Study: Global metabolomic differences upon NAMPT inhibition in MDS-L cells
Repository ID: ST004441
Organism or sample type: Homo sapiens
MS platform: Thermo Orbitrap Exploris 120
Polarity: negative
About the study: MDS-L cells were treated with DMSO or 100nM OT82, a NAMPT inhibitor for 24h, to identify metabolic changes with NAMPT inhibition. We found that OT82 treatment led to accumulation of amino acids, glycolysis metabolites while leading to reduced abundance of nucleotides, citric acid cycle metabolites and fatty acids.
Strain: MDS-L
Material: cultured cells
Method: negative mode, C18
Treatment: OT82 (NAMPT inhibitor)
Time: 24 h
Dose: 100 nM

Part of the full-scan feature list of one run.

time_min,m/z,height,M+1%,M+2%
2.24,397.094,9.2e4,-,-
2.24,615.503,9.1e4,-,-
2.24,136.893,8.6e4,-,-
2.24,424.274,7.8e4,-,-
2.24,590.339,5.7e4,-,-
2.24,297.047,4.3e5,-,-
2.24,315.075,4.0e5,-,-
2.24,513.435,1.8e5,-,-
2.24,346.260,1.5e5,-,-
2.24,794.547,1.3e5,57,-
2.24,393.296,1.2e5,-,-
2.24,379.244,1.2e5,-,-
2.24,601.451,1.2e5,-,-
2.24,261.985,9.4e4,-,-
2.24,289.166,4.7e4,-,-
2.24,623.347,2.8e5,44,-
2.24,841.502,1.5e5,71,-
2.24,349.055,1.5e5,-,-
2.24,409.262,9.5e4,-,-
2.24,229.108,7.5e4,-,-
2.24,740.523,7.4e4,-,-
2.24,113.024,5.9e4,-,-
2.25,597.021,1.8e5,-,-
2.25,501.111,1.0e5,-,-
2.25,910.553,9.5e4,-,-
2.25,611.037,2.1e5,-,-
2.25,586.992,1.1e5,-,-
2.25,438.253,1.1e5,-,-
2.25,765.527,1.0e5,-,-
2.25,699.980,1.0e5,-,-
2.25,791.487,7.5e4,-,-
2.25,393.374,6.2e4,-,-
2.25,513.238,5.7e4,-,-
2.26,861.549,1.4e5,57,-
2.26,685.965,1.1e5,-,-
2.26,725.492,7.1e4,-,-
2.26,330.292,6.8e4,-,-
2.26,73.030,6.2e4,-,-
2.26,140.986,5.8e4,-,-
2.26,253.142,1.3e5,-,-
2.26,472.258,1.0e5,-,-
2.26,592.866,9.6e4,-,-
2.26,527.198,8.0e4,-,-
2.26,569.329,7.0e4,-,-
2.26,74.025,5.6e4,-,-
2.27,477.344,3.7e5,28,-
2.27,867.518,3.6e5,56,-
2.27,698.471,1.6e5,-,-
2.27,463.166,1.4e5,-,-
2.27,712.988,1.4e5,-,-
2.27,294.183,9.2e4,-,-
2.27,308.198,9.0e4,-,-
2.27,405.268,6.4e4,-,-
2.27,859.534,6.3e4,-,-
2.27,215.051,5.1e4,-,-
2.27,531.248,4.8e4,-,-
2.27,368.266,3.7e5,-,-
2.27,388.155,1.2e5,-,-
2.27,156.912,8.6e4,-,-
2.27,155.071,5.7e4,-,-
2.27,587.239,5.6e4,-,-
2.27,803.563,4.5e4,-,-
2.28,469.293,1.5e5,-,-
2.28,592.364,1.3e5,-,-
2.28,313.165,1.3e5,-,-
2.28,259.119,1.2e5,-,-
2.28,685.463,1.1e5,-,-
2.28,817.503,1.1e5,-,-
2.28,307.159,1.0e5,-,-
2.28,229.072,1.0e5,-,-
2.28,485.271,9.1e4,-,-
2.28,429.244,8.2e4,-,-
2.28,327.180,8.0e4,-,-
2.28,441.253,7.9e4,-,-
2.28,565.245,7.6e4,-,-
2.28,203.056,7.5e4,-,-
2.28,590.267,5.5e4,-,-
2.28,598.370,5.1e4,-,-
2.28,378.301,4.4e4,-,-
2.28,593.373,3.1e5,36,-
2.28,397.254,2.3e5,39,-
2.28,401.141,1.8e5,-,-
2.28,411.234,1.6e5,-,-
2.28,412.172,1.4e5,-,-
2.28,911.564,9.6e4,-,-
2.28,403.138,8.9e4,-,-
2.28,521.397,8.1e4,-,-
2.28,245.067,7.7e4,-,-
2.28,433.167,6.8e4,-,-
2.28,363.185,6.5e4,-,-
2.28,231.051,6.0e4,-,-
2.28,129.976,5.7e4,-,-
2.28,327.254,3.6e5,21,-
2.28,329.288,2.6e5,-,-
2.28,125.899,2.5e5,-,-
2.28,83.025,2.4e5,-,-
2.28,96.970,2.0e5,-,-
2.28,711.479,1.7e5,90,-
2.28,698.973,1.2e5,123,-
2.28,701.594,1.1e5,-,-
2.28,241.072,1.1e5,-,-
2.28,284.268,1.1e5,-,-
2.28,724.486,9.0e4,-,-
2.28,466.310,8.3e4,-,-
2.28,196.029,7.1e4,-,-
2.28,241.996,6.8e4,-,-
2.28,217.072,6.7e4,-,-
2.28,289.129,6.1e4,-,-
2.29,469.282,3.0e5,-,-
2.29,441.263,2.6e5,-,-
2.29,342.173,2.4e5,33,96
2.29,397.226,2.1e5,-,-
2.29,594.376,1.4e5,-,-
2.29,146.035,1.1e5,-,-
2.29,387.294,1.0e5,-,-
2.29,168.989,1.0e5,-,-
2.29,283.228,9.7e4,-,-
2.29,413.231,8.6e4,-,-
2.29,417.172,7.0e4,-,-
2.29,211.134,5.9e4,-,-
2.29,156.991,5.2e4,-,-
2.29,314.242,5.1e4,-,-
2.29,136.863,3.1e5,-,-
2.29,392.317,1.6e5,-,-
2.29,201.906,1.4e5,-,-
2.29,912.568,7.3e4,-,-
2.29,580.362,7.1e4,-,-
2.29,369.259,6.8e4,-,-
2.29,331.140,6.5e4,-,-
2.29,295.228,6.4e4,-,-
2.29,863.564,5.2e4,-,-
2.29,673.481,4.5e4,-,-
2.30,116.972,1.4e5,-,-
2.30,843.518,1.2e5,59,-
2.30,179.035,5.7e4,-,-
2.30,581.874,4.9e4,-,-
2.30,166.994,2.8e5,-,-
2.30,127.897,1.4e5,-,-
2.30,653.358,7.4e4,-,-
2.30,433.335,7.0e4,-,-
2.30,491.191,6.8e4,-,-
2.30,118.918,6.4e4,-,-
2.30,315.145,6.3e4,-,-
2.30,301.129,5.8e4,-,-
2.30,427.190,5.7e4,-,-
2.30,130.944,5.0e4,-,-
2.30,874.491,4.4e4,-,-
2.30,137.987,4.0e4,-,-
2.31,266.151,2.5e5,-,-
2.31,187.061,1.5e5,-,-
2.31,712.485,1.2e5,44,-
2.31,412.173,1.0e5,-,-
2.31,474.388,1.0e5,-,-
2.31,470.286,8.6e4,-,-
2.31,417.211,7.9e4,-,-
2.31,405.286,7.1e4,-,-
2.31,299.149,6.4e4,-,-
2.31,84.951,2.1e5,-,-
2.31,248.582,1.2e5,-,-
2.31,345.168,8.8e4,-,-
2.31,599.508,5.9e4,-,-
2.31,586.532,5.5e4,-,-
2.31,575.417,4.5e4,-,-
2.32,221.155,3.7e5,-,-
2.32,426.188,2.4e5,-,-
2.32,236.096,2.0e5,-,-
2.32,563.248,1.5e5,-,-
2.32,158.871,1.4e5,-,-
2.32,596.334,1.2e5,-,-
2.32,110.976,9.4e4,-,-
2.32,212.979,6.9e4,-,-
2.32,511.313,6.1e4,-,-
2.32,790.539,6.0e4,-,-
2.32,527.450,1.4e5,-,-
2.32,253.217,7.0e4,-,-
2.32,156.997,6.7e4,-,-
2.32,113.061,5.5e4,-,-
2.32,419.169,5.5e4,-,-
2.32,261.098,5.3e4,-,-
2.32,185.045,5.0e4,-,-
2.32,581.372,4.7e4,-,-
2.32,381.241,4.1e4,-,-
2.33,197.155,3.9e5,14,-
2.33,136.863,3.4e5,-,-
2.33,613.032,1.6e5,-,-
2.33,174.887,1.1e5,-,-
2.33,303.109,4.4e4,-,-
2.33,218.852,4.4e4,-,-
2.33,536.406,3.9e4,-,-
2.33,267.144,1.1e5,-,-
2.33,97.066,9.9e4,-,-
2.33,503.359,7.6e4,-,-
2.33,138.860,7.3e4,-,-
2.33,107.015,7.1e4,-,-
2.33,199.098,5.9e4,-,-
2.33,217.108,5.6e4,-,-
2.33,761.517,4.8e4,-,-
2.33,618.484,4.7e4,-,-
2.33,468.234,3.9e4,-,-
2.33,341.270,9.6e4,-,-
2.33,174.049,9.0e4,-,-
2.33,442.266,8.0e4,-,-
2.33,85.030,7.6e4,-,-
2.33,412.171,7.4e4,-,-
2.33,73.030,5.1e4,-,-
2.33,115.051,4.1e4,-,-
2.34,114.936,1.8e5,-,-
2.34,227.093,8.2e4,-,-
2.34,159.942,7.5e4,-,-
2.34,876.507,4.8e4,-,-
2.34,469.293,1.3e5,-,-
2.34,279.164,6.2e4,-,-
2.34,765.527,5.4e4,-,-
2.34,212.835,5.2e4,-,-
2.34,377.273,4.7e4,-,-
2.34,201.041,4.4e4,-,-
2.35,326.188,3.2e5,-,-
2.35,87.009,3.0e5,-,-
2.35,515.450,2.9e5,36,-
2.35,629.999,1.5e5,-,-
2.35,491.359,1.1e5,-,-
2.35,71.014,6.0e4,-,-
2.35,207.012,5.5e4,-,-
2.35,779.568,5.4e4,-,-
2.35,368.193,5.0e4,-,-
2.35,392.292,4.7e4,-,-
2.35,819.595,4.1e4,-,-
2.35,297.244,3.8e5,19,-
2.35,248.080,3.8e5,-,-
2.35,409.245,7.3e4,-,-
2.35,405.286,7.2e4,-,-
2.35,612.330,6.1e4,-,-
2.35,220.968,3.9e4,-,-
2.36,125.900,3.6e5,-,-
2.36,424.274,6.5e4,-,-
2.36,126.905,6.5e4,-,-
2.36,392.284,5.1e4,-,-
2.36,128.933,5.1e4,-,-
2.36,115.921,4.2e4,-,-
2.36,310.178,9.2e4,-,-
2.36,677.449,8.7e4,-,-
2.36,285.244,7.9e4,-,-
2.36,593.874,7.0e4,-,-
2.36,271.082,6.9e4,-,-
2.36,299.259,6.2e4,-,-
2.36,481.302,5.9e4,-,-
2.36,285.207,5.2e4,-,-
2.36,592.866,4.9e4,-,-
2.36,479.356,4.6e4,-,-
2.36,158.911,4.0e4,-,-
2.36,83.050,3.5e4,-,-
2.36,315.181,3.4e4,-,-
2.37,320.190,5.3e4,-,-
2.37,117.020,4.5e4,-,-
2.37,604.958,1.5e5,-,-
2.37,606.956,1.3e5,-,-
2.37,166.040,5.5e4,-,-
2.37,817.580,5.0e4,-,-
2.37,221.067,4.7e4,-,-
2.37,489.269,4.5e4,-,-
2.37,523.206,3.4e4,-,-
2.37,568.982,1.5e5,-,-
2.37,423.074,1.2e5,-,-
2.37,381.231,7.1e4,-,-
2.37,249.985,7.0e4,-,-
2.37,117.056,6.6e4,-,-
2.37,345.155,5.2e4,-,-
2.37,425.071,4.8e4,-,-
2.38,152.002,6.4e4,-,-
2.38,225.796,5.1e4,-,-
2.38,180.034,1.9e5,-,-
2.38,404.292,6.8e4,-,-
2.38,590.268,6.7e4,-,-
2.38,295.228,5.1e4,-,-
2.38,227.015,5.1e4,-,-
2.38,317.124,5.1e4,-,-
2.38,223.170,4.1e4,-,-
2.38,714.509,3.7e4,-,-
2.39,779.517,6.7e4,-,-
2.39,157.872,6.0e4,-,-
2.39,160.943,3.9e4,-,-
2.39,113.061,3.5e4,-,-
2.39,378.301,3.5e4,-,-
2.39,393.313,3.1e4,-,-
2.39,95.952,2.9e4,-,-
2.40,645.993,1.9e5,-,-
2.40,135.043,5.9e4,-,-
2.40,155.035,3.9e4,-,-
2.40,317.161,3.9e4,-,-
2.40,564.344,2.7e5,37,-
2.40,435.260,5.8e4,-,-
2.40,68.002,4.2e4,-,-
2.41,670.037,1.2e5,-,-
2.41,160.868,6.7e4,-,-
2.41,406.308,4.8e4,-,-
2.41,431.320,4.2e4,-,-
2.41,129.976,4.1e4,-,-
2.41,819.518,3.0e5,43,-
2.41,450.271,1.9e5,-,-
2.41,298.156,1.4e5,-,-
2.41,137.036,1.0e5,-,-
2.41,424.273,6.7e4,-,-
2.41,596.348,6.6e4,-,-
2.41,381.195,6.6e4,-,-
2.41,517.393,6.1e4,-,-
2.41,511.313,5.6e4,-,-
2.41,137.987,5.6e4,-,-
2.41,143.108,5.5e4,-,-
2.41,68.014,5.1e4,-,-
2.41,261.098,5.1e4,-,-
2.41,565.245,5.0e4,-,-
2.41,242.176,4.9e4,-,-
2.41,731.436,4.6e4,-,-
2.41,521.387,4.2e4,-,-
2.42,311.259,7.6e4,-,-
2.42,373.297,6.0e4,-,-
2.42,122.024,4.9e4,-,-
2.42,169.087,4.5e4,-,-
2.42,179.056,3.3e4,-,-
2.42,129.019,1.5e5,-,-
2.42,265.181,1.0e5,-,-
2.42,551.363,7.2e4,-,-
2.42,217.108,6.3e4,-,-
2.42,179.035,5.6e4,-,-
2.42,301.129,5.3e4,-,-
2.42,285.098,5.2e4,-,-
2.42,241.217,5.2e4,-,-
2.42,501.434,4.7e4,-,-
2.42,417.172,4.4e4,-,-
2.42,249.153,4.3e4,-,-
2.42,299.223,4.2e4,-,-
2.42,183.066,4.1e4,-,-
2.42,159.939,4.0e5,-,-
2.42,211.170,3.8e5,15,-
2.42,250.145,3.2e5,-,-
2.42,614.358,2.2e5,-,-
2.42,537.384,1.8e5,-,-
2.42,541.466,1.6e5,-,-
2.42,585.528,1.4e5,-,-
2.42,143.071,1.4e5,-,-
2.42,243.087,1.0e5,-,-
2.42,283.228,9.9e4,-,-
2.42,213.077,8.1e4,-,-
2.42,99.045,5.9e4,-,-
2.42,185.046,5.7e4,-,-
2.42,239.093,4.6e4,-,-
2.42,699.981,4.3e4,-,-
2.42,381.241,4.2e4,-,-
2.42,141.924,3.6e4,-,-
2.43,99.926,2.6e5,-,-
2.43,611.384,1.6e5,-,-
2.43,189.040,1.3e5,-,-
2.43,331.140,7.7e4,-,-
2.43,536.406,4.5e4,-,-
2.43,671.297,3.8e4,-,-
2.43,135.945,6.9e4,-,-
2.43,487.268,5.2e4,-,-
2.43,545.264,4.6e4,-,-
2.43,145.087,3.9e4,-,-
2.43,269.249,3.6e4,-,-
2.44,120.032,1.7e5,-,-
2.44,495.318,6.9e4,-,-
2.44,445.247,4.9e4,-,-
2.44,270.216,3.7e4,-,-
2.44,543.482,1.2e5,46,-
2.44,612.386,5.6e4,-,-
2.44,73.030,3.7e4,-,-
2.44,214.189,3.3e4,-,-
2.44,598.371,3.2e4,-,-
2.45,580.339,2.2e5,55,-
2.45,845.534,7.6e4,-,-
2.45,297.280,6.2e4,-,-
2.45,491.191,4.1e4,-,-
2.45,211.988,4.1e4,-,-
2.45,834.529,3.6e4,-,-
2.45,505.375,1.9e5,-,-
2.45,607.443,1.2e5,-,-
2.45,673.563,7.8e4,-,-
2.45,149.945,6.0e4,-,-
2.46,103.040,2.6e5,-,-
2.46,361.187,1.8e5,-,-
2.46,347.171,8.6e4,-,-
2.46,295.158,3.6e4,-,-
2.46,301.166,1.8e5,-,-
2.46,337.143,1.2e5,-,-
2.46,339.140,4.7e4,-,-
2.46,168.034,4.3e4,-,-
2.46,122.025,3.0e4,-,-
2.47,145.051,7.8e4,-,-
2.47,275.114,4.2e4,-,-
2.47,297.244,4.4e5,21,-
2.47,447.064,1.6e5,-,-
2.47,157.872,5.0e4,-,-
2.47,489.269,4.2e4,-,-
2.48,279.164,5.8e4,-,-
2.48,153.869,5.4e4,-,-
2.48,182.989,5.4e4,-,-
2.48,213.113,4.8e4,-,-
2.48,128.942,4.4e4,-,-
2.48,588.342,1.8e5,-,-
